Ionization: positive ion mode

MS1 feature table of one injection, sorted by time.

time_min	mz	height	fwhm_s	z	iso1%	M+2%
0.33	371.035	1.2e4	1	-	-	-
0.33	442.967	1.2e4	1	-	-	-
0.33	319.020	1.2e4	1	-	-	-
0.33	260.899	1.1e4	1	-	-	-
0.33	233.987	1.0e4	1	-	-	-
0.33	487.110	9.8e3	1	-	-	-
0.33	383.939	7.1e3	1	-	-	-
0.33	612.892	6.2e3	1	-	-	-
0.33	106.950	5.7e3	1	-	-	-
0.33	528.931	5.6e3	1	-	-	-
0.33	419.121	5.2e3	1	-	-	-
0.34	402.985	2.0e4	1	-	-	-
0.34	196.049	1.4e4	2	-	-	-
0.34	197.101	1.3e4	2	-	-	-
0.34	179.089	8.5e3	2	-	-	-
0.34	201.933	3.0e4	1	-	-	-
0.34	212.852	2.1e4	1	-	-	-
0.34	196.877	2.0e4	1	-	-	-
0.34	180.903	7.0e3	1	-	-	-
0.34	203.932	6.6e3	1	-	-	-
0.34	156.885	5.1e3	1	-	-	-
0.35	280.095	2.4e4	2	-	-	-
0.35	162.955	1.4e4	2	-	-	-
0.35	157.108	1.1e4	2	-	-	-
0.35	263.015	5.7e3	2	-	-	-
0.35	189.134	2.0e4	1	-	-	-
0.35	290.145	1.9e4	2	-	-	-
0.35	399.149	1.8e4	2	1	28	-
0.35	374.097	1.2e4	1	-	-	-
0.35	369.028	1.2e4	1	-	-	-
0.35	333.188	1.1e4	2	-	-	-
0.35	185.959	1.1e4	2	-	-	-
0.35	169.985	9.1e3	1	-	-	-
0.35	353.055	7.7e3	1	-	-	-
0.35	164.009	6.2e3	2	-	-	-
0.35	238.046	4.7e3	2	-	-	-
0.36	137.070	3.1e4	2	-	-	-
0.36	367.143	2.9e4	1	-	-	-
0.36	241.032	2.1e4	2	-	-	-
0.36	320.979	2.0e4	2	-	-	-
0.36	304.163	1.7e4	2	-	-	-
0.36	125.000	1.6e4	1	-	-	-
0.36	336.951	1.3e4	2	-	-	-
0.36	301.187	1.2e4	1	-	-	-
0.36	391.194	1.1e4	1	-	-	-
0.36	430.019	9.8e3	1	-	-	-
0.36	373.033	8.7e3	2	-	-	-
0.36	305.003	7.4e3	2	-	-	-
0.36	306.062	6.4e3	2	-	-	-
0.36	390.205	4.8e3	2	-	-	-
0.36	384.002	4.7e3	3	-	-	-
0.36	462.002	4.7e3	1	-	-	-
0.36	324.056	1.6e4	2	-	-	-
0.36	344.088	1.5e4	3	-	-	-
0.36	102.054	1.2e4	1	-	-	-
0.36	113.070	9.9e3	1	-	-	-
0.36	270.067	9.6e3	2	-	-	-
0.36	276.157	8.8e3	2	-	-	-
0.36	565.034	7.7e3	2	-	-	-
0.36	313.053	7.0e3	2	-	-	-
0.36	126.021	6.9e3	2	-	-	-
0.36	908.276	6.4e3	2	1	33	-
0.36	892.304	5.5e3	2	1	33	-
0.36	115.086	5.4e3	1	-	-	-
0.36	366.072	5.2e3	1	-	-	-
0.36	103.038	5.1e3	1	-	-	-
0.37	746.222	1.7e4	2	1	24	-
0.37	340.022	1.1e4	2	-	-	-
0.37	335.075	1.1e4	2	-	-	-
0.37	261.104	9.0e3	2	-	-	-
0.37	330.072	6.7e3	1	-	-	-
0.37	114.065	2.0e4	2	-	-	-
0.37	730.248	1.8e4	2	1	25	-
0.37	262.103	1.7e4	2	-	-	-
0.37	235.093	1.5e4	2	-	-	-
0.37	178.143	1.2e4	1	-	-	-
0.37	129.065	6.9e3	1	-	-	-
0.37	370.073	6.6e3	3	-	-	-
0.37	414.974	6.5e3	5	-	-	-
0.37	433.207	5.6e3	2	-	-	-
0.38	298.055	2.8e4	2	-	-	-
0.38	332.097	1.9e4	2	-	-	-
0.38	244.082	1.8e4	2	-	-	-
0.38	584.166	1.5e4	2	1	24	-
0.38	568.190	1.4e4	2	1	19	-
0.38	138.054	9.7e3	3	-	-	-
0.38	158.128	8.7e3	2	-	-	-
0.38	487.037	8.4e3	1	-	-	-
0.38	227.066	5.1e3	3	-	-	-
0.38	503.009	4.9e3	2	-	-	-
0.38	352.066	4.7e3	1	-	-	-
0.38	134.116	3.0e4	2	1	7	-
0.38	274.097	2.4e4	3	-	-	-
0.38	317.195	2.4e4	2	-	-	-
0.38	228.978	1.8e4	3	-	-	-
0.38	473.126	6.8e3	2	-	-	-
0.38	308.091	6.5e3	3	-	-	-
0.38	363.154	5.9e3	2	-	-	-
0.38	782.304	5.5e3	1	-	-	-
0.39	144.101	2.8e4	2	-	-	-
